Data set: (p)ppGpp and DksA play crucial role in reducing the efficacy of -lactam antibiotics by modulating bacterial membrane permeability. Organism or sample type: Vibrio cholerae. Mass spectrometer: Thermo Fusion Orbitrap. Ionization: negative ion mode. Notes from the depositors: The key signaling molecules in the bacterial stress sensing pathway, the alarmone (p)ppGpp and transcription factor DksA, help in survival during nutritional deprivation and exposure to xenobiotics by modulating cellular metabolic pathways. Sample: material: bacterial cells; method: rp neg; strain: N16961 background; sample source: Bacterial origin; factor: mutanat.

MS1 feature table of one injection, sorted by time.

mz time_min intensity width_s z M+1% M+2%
337.1843 11.04 6.2e4 25 - - -
452.2783 11.07 3.8e6 7 1 24 3
271.2281 11.07 1.3e5 7 - - -
520.2658 11.07 1.1e5 5 - - -
325.1844 11.10 2.2e7 16 1 20 4
393.2777 11.10 6.8e4 7 - - -
683.4926 11.10 5.6e4 7 - - -
403.3065 11.13 1.0e5 9 1 21 -
393.1718 11.16 2.7e5 16 1 20 5
742.5397 11.16 1.3e5 62 1 49 -
478.2940 11.21 3.9e6 7 1 25 4
546.2816 11.21 1.5e5 11 1 27 -
297.2437 11.24 2.0e5 7 - - -
690.5081 11.27 7.8e5 21 1 41 9
671.4660 11.27 7.0e4 53 - - -
691.4559 11.30 2.1e5 30 1 45 9
658.4456 11.30 1.0e5 11 1 39 -
728.5238 11.30 8.8e4 20 1 42 10
688.4826 11.30 6.6e4 16 - - -
758.4959 11.30 6.1e4 21 1 41 11
271.2281 11.30 5.9e4 7 - - -
353.2157 11.30 4.3e4 41 - - -
634.4455 11.33 2.9e5 16 1 34 8
676.4565 11.33 4.1e4 12 1 33 -
409.2362 11.39 2.5e5 9 1 18 -
719.4871 11.42 2.2e6 44 1 43 9
686.4769 11.42 1.2e6 25 1 40 -
747.5188 11.42 3.5e5 46 1 45 11
659.4661 11.42 8.7e4 39 - - -
787.4747 11.42 8.7e4 41 1 42 -
754.4643 11.42 8.1e4 23 1 47 -
337.2057 11.45 6.0e5 9 1 17 -
702.5083 11.45 5.3e4 36 1 45 -
483.2731 11.48 1.7e6 9 1 25 4
351.2906 11.48 2.5e5 9 1 24 -
449.3123 11.48 4.3e4 7 - - -
492.3098 11.51 1.8e5 7 1 25 -
551.2607 11.51 5.3e4 9 1 30 -
339.2001 11.54 7.4e6 18 1 21 5
407.1875 11.54 1.6e5 20 1 23 -
